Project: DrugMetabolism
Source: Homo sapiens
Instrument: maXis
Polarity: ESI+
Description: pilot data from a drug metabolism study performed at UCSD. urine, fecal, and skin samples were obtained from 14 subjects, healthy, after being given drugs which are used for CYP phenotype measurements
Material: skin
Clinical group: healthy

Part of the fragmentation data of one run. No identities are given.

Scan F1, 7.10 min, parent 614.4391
m/z: 99.0772 | y: 388 / m/z: 108.0820 | y: 1000 / m/z: 115.0714 | y: 405 /
m/z: 117.0872 | y: 606 / m/z: 137.1041 | y: 768 / m/z: 166.1248 | y: 595 /
m/z: 175.1322 | y: 701 / m/z: 215.1510 | y: 417 / m/z: 227.1999 | y: 510 /
m/z: 233.1752 | y: 521

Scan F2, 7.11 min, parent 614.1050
m/z: 99.0756 | y: 425 / m/z: 108.0815 | y: 951 / m/z: 117.0877 | y: 1000 /
m/z: 137.1039 | y: 825 / m/z: 166.1269 | y: 643 / m/z: 175.1305 | y: 727 /
m/z: 186.1227 | y: 532 / m/z: 195.1457 | y: 386 / m/z: 215.1484 | y: 701 /
m/z: 233.1742 | y: 521

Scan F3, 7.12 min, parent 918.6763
m/z: 117.0870 | y: 947 / m/z: 175.1313 | y: 1000 / m/z: 186.1234 | y: 776 /
m/z: 215.1441 | y: 799 / m/z: 244.1649 | y: 714 / m/z: 273.1855 | y: 726 /
m/z: 447.2948 | y: 782 / m/z: 505.3337 | y: 704 / m/z: 563.3796 | y: 731 /
m/z: 737.5035 | y: 678

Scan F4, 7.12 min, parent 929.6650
m/z: 157.1211 | y: 129 / m/z: 215.1438 | y: 158 / m/z: 273.1896 | y: 165 /
m/z: 447.2918 | y: 155 / m/z: 621.4152 | y: 157 / m/z: 679.4583 | y: 157 /
m/z: 853.5900 | y: 130 / m/z: 927.6909 | y: 129 / m/z: 928.1533 | y: 140 /
m/z: 929.6657 | y: 1000

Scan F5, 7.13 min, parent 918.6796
m/z: 117.0872 | y: 771 / m/z: 175.1314 | y: 783 / m/z: 186.1223 | y: 880 /
m/z: 215.1448 | y: 690 / m/z: 244.1647 | y: 1000 / m/z: 273.1874 | y: 874 /
m/z: 302.2072 | y: 709 / m/z: 621.4180 | y: 667 / m/z: 679.4590 | y: 694 /
m/z: 737.5038 | y: 608

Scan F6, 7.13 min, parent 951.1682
m/z: 117.0877 | y: 1000 / m/z: 175.1303 | y: 678 / m/z: 186.1237 | y: 676 /
m/z: 273.1859 | y: 676 / m/z: 302.2062 | y: 789 / m/z: 447.2964 | y: 587 /
m/z: 563.3806 | y: 614 / m/z: 621.4156 | y: 737 / m/z: 679.4681 | y: 562 /
m/z: 737.5038 | y: 699

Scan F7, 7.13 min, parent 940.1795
m/z: 115.0701 | y: 383 / m/z: 117.0878 | y: 581 / m/z: 175.1329 | y: 1000 /
m/z: 204.1521 | y: 276 / m/z: 233.1740 | y: 847 / m/z: 255.2317 | y: 293 /
m/z: 291.2204 | y: 428 / m/z: 349.2571 | y: 361 / m/z: 938.1292 | y: 290 /
m/z: 938.6393 | y: 495

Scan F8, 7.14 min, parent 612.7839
m/z: 108.0820 | y: 1000 / m/z: 117.0867 | y: 558 / m/z: 137.1030 | y: 702 /
m/z: 166.1260 | y: 463 / m/z: 175.1310 | y: 736 / m/z: 195.1462 | y: 484 /
m/z: 215.1496 | y: 503 / m/z: 233.1732 | y: 413 / m/z: 447.2936 | y: 512 /
m/z: 563.3744 | y: 382

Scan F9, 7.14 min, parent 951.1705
m/z: 117.0884 | y: 764 / m/z: 175.1322 | y: 874 / m/z: 215.1434 | y: 1000 /
m/z: 244.1665 | y: 867 / m/z: 273.1888 | y: 975 / m/z: 331.2279 | y: 912 /
m/z: 447.3072 | y: 806 / m/z: 621.4198 | y: 801 / m/z: 679.4589 | y: 860 /
m/z: 737.5008 | y: 863

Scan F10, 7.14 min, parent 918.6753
m/z: 117.0874 | y: 716 / m/z: 175.1317 | y: 698 / m/z: 186.1218 | y: 851 /
m/z: 215.1436 | y: 1000 / m/z: 244.1647 | y: 808 / m/z: 273.1874 | y: 963 /
m/z: 302.2076 | y: 854 / m/z: 563.3762 | y: 722 / m/z: 621.4174 | y: 746 /
m/z: 679.4616 | y: 755

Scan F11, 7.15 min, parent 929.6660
m/z: 117.0874 | y: 179 / m/z: 175.1322 | y: 301 / m/z: 215.1451 | y: 209 /
m/z: 233.1741 | y: 174 / m/z: 447.2987 | y: 208 / m/z: 679.4640 | y: 201 /
m/z: 737.4976 | y: 234 / m/z: 795.5439 | y: 197 / m/z: 853.5776 | y: 166 /
m/z: 929.6653 | y: 1000

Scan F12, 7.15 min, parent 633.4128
m/z: 108.0823 | y: 322 / m/z: 117.0864 | y: 259 / m/z: 319.1778 | y: 276 /
m/z: 365.1401 | y: 229 / m/z: 473.2860 | y: 236 / m/z: 539.2822 | y: 219 /
m/z: 563.3854 | y: 213 / m/z: 621.4167 | y: 316 / m/z: 631.4848 | y: 409 /
m/z: 633.4105 | y: 1000

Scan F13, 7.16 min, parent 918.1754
m/z: 117.0871 | y: 741 / m/z: 175.1313 | y: 776 / m/z: 186.1223 | y: 776 /
m/z: 215.1448 | y: 824 / m/z: 244.1653 | y: 1000 / m/z: 273.1873 | y: 891 /
m/z: 302.2080 | y: 803 / m/z: 621.4196 | y: 561 / m/z: 679.4586 | y: 666 /
m/z: 795.5450 | y: 543

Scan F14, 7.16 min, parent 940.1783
m/z: 115.0720 | y: 387 / m/z: 117.0867 | y: 710 / m/z: 166.1268 | y: 424 /
m/z: 175.1313 | y: 1000 / m/z: 233.1744 | y: 790 / m/z: 255.2294 | y: 312 /
m/z: 262.1956 | y: 332 / m/z: 291.2144 | y: 465 / m/z: 938.1165 | y: 418 /
m/z: 938.6219 | y: 469

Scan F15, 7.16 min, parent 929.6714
m/z: 175.1307 | y: 191 / m/z: 186.1235 | y: 232 / m/z: 215.1428 | y: 197 /
m/z: 447.2950 | y: 178 / m/z: 505.3372 | y: 186 / m/z: 563.3779 | y: 203 /
m/z: 621.4178 | y: 299 / m/z: 679.4583 | y: 205 / m/z: 795.5366 | y: 337 /
m/z: 929.6708 | y: 1000

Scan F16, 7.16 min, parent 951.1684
m/z: 215.1452 | y: 1000 / m/z: 233.1720 | y: 589 / m/z: 244.1630 | y: 529 /
m/z: 273.1876 | y: 750 / m/z: 447.2977 | y: 688 / m/z: 563.3867 | y: 658 /
m/z: 621.4185 | y: 968 / m/z: 679.4581 | y: 857 / m/z: 737.4974 | y: 843 /
m/z: 795.5434 | y: 531

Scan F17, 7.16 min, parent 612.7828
m/z: 108.0818 | y: 1000 / m/z: 117.0870 | y: 779 / m/z: 137.1042 | y: 419 /
m/z: 166.1260 | y: 446 / m/z: 175.1314 | y: 738 / m/z: 186.1211 | y: 267 /
m/z: 195.1494 | y: 290 / m/z: 195.8016 | y: 275 / m/z: 215.1478 | y: 500 /
m/z: 233.1728 | y: 372

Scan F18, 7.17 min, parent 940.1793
m/z: 117.0876 | y: 786 / m/z: 166.1256 | y: 323 / m/z: 175.1308 | y: 761 /
m/z: 204.1526 | y: 408 / m/z: 233.1743 | y: 1000 / m/z: 262.1960 | y: 517 /
m/z: 291.2162 | y: 703 / m/z: 349.2575 | y: 350 / m/z: 938.1210 | y: 558 /
m/z: 938.6232 | y: 445

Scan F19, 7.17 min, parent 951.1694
m/z: 157.1006 | y: 652 / m/z: 175.1302 | y: 800 / m/z: 215.1431 | y: 631 /
m/z: 233.1727 | y: 654 / m/z: 244.1661 | y: 729 / m/z: 273.1869 | y: 963 /
m/z: 302.2079 | y: 1000 / m/z: 505.3317 | y: 648 / m/z: 679.4589 | y: 631 /
m/z: 737.4972 | y: 623

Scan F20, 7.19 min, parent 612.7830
m/z: 108.0813 | y: 940 / m/z: 117.0872 | y: 1000 / m/z: 137.1033 | y: 793 /
m/z: 166.1258 | y: 665 / m/z: 175.1311 | y: 425 / m/z: 195.1482 | y: 410 /
m/z: 195.8034 | y: 339 / m/z: 215.1480 | y: 741 / m/z: 233.1742 | y: 613 /
m/z: 389.2486 | y: 393

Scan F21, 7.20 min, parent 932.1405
m/z: 157.1216 | y: 20 / m/z: 175.1281 | y: 21 / m/z: 186.1214 | y: 18 /
m/z: 563.3799 | y: 16 / m/z: 737.5020 | y: 22 / m/z: 929.1650 | y: 78 /
m/z: 929.6712 | y: 137 / m/z: 930.1667 | y: 55 / m/z: 930.6047 | y: 19 /
m/z: 932.1447 | y: 1000

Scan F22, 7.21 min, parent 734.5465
m/z: 115.1085 | y: 579 / m/z: 117.0883 | y: 773 / m/z: 173.1516 | y: 1000 /
m/z: 175.1297 | y: 656 / m/z: 231.1947 | y: 220 / m/z: 233.1743 | y: 349 /
m/z: 255.2366 | y: 176 / m/z: 309.2748 | y: 349 / m/z: 349.2581 | y: 208 /
m/z: 731.5461 | y: 323

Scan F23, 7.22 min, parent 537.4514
m/z: 253.2094 | y: 17 / m/z: 264.2674 | y: 13 / m/z: 408.7883 | y: 22 /
m/z: 413.3737 | y: 13 / m/z: 420.2394 | y: 12 / m/z: 426.7984 | y: 23 /
m/z: 471.7973 | y: 15 / m/z: 489.8128 | y: 29 / m/z: 503.3560 | y: 11 /
m/z: 537.4487 | y: 1000

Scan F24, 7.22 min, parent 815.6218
m/z: 255.2336 | y: 35 / m/z: 636.5948 | y: 53 / m/z: 654.6077 | y: 120 /
m/z: 655.6099 | y: 52 / m/z: 811.5292 | y: 29 / m/z: 811.6271 | y: 34 /
m/z: 811.6754 | y: 38 / m/z: 812.6371 | y: 47 / m/z: 813.6180 | y: 49 /
m/z: 815.6213 | y: 1000

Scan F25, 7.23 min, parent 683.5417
m/z: 307.2644 | y: 27 / m/z: 365.1388 | y: 27 / m/z: 366.1361 | y: 33 /
m/z: 425.3102 | y: 23 / m/z: 679.5635 | y: 33 / m/z: 680.4458 | y: 31 /
m/z: 680.5558 | y: 108 / m/z: 681.4694 | y: 29 / m/z: 681.5475 | y: 75 /
m/z: 683.5444 | y: 1000

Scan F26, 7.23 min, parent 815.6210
m/z: 636.5913 | y: 215 / m/z: 637.5900 | y: 102 / m/z: 654.5997 | y: 201 /
m/z: 655.6082 | y: 90 / m/z: 656.6198 | y: 57 / m/z: 811.5322 | y: 61 /
m/z: 811.6269 | y: 78 / m/z: 812.6181 | y: 77 / m/z: 813.6425 | y: 137 /
m/z: 815.6221 | y: 1000

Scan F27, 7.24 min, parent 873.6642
m/z: 157.1174 | y: 31 / m/z: 161.1248 | y: 20 / m/z: 166.1229 | y: 23 /
m/z: 255.2334 | y: 64 / m/z: 753.2869 | y: 23 / m/z: 869.7123 | y: 25 /
m/z: 870.6792 | y: 24 / m/z: 870.7255 | y: 42 / m/z: 871.6486 | y: 70 /
m/z: 873.6634 | y: 1000

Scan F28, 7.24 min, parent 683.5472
m/z: 309.2811 | y: 32 / m/z: 337.1009 | y: 23 / m/z: 365.1389 | y: 21 /
m/z: 366.1408 | y: 47 / m/z: 679.5543 | y: 65 / m/z: 680.4556 | y: 35 /
m/z: 680.5464 | y: 115 / m/z: 680.6129 | y: 30 / m/z: 681.5562 | y: 123 /
m/z: 683.5424 | y: 1000

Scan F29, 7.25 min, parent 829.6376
m/z: 117.0893 | y: 21 / m/z: 175.1299 | y: 23 / m/z: 255.2246 | y: 19 /
m/z: 256.2384 | y: 27 / m/z: 309.2832 | y: 18 / m/z: 825.6271 | y: 21 /
m/z: 825.6942 | y: 39 / m/z: 826.6938 | y: 19 / m/z: 827.6027 | y: 64 /
m/z: 829.6368 | y: 1000

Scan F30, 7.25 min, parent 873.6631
m/z: 244.1640 | y: 22 / m/z: 255.2303 | y: 64 / m/z: 869.5557 | y: 23 /
m/z: 869.6240 | y: 23 / m/z: 869.7097 | y: 48 / m/z: 870.6268 | y: 21 /
m/z: 870.6740 | y: 25 / m/z: 871.6485 | y: 64 / m/z: 871.7122 | y: 29 /
m/z: 873.6621 | y: 1000
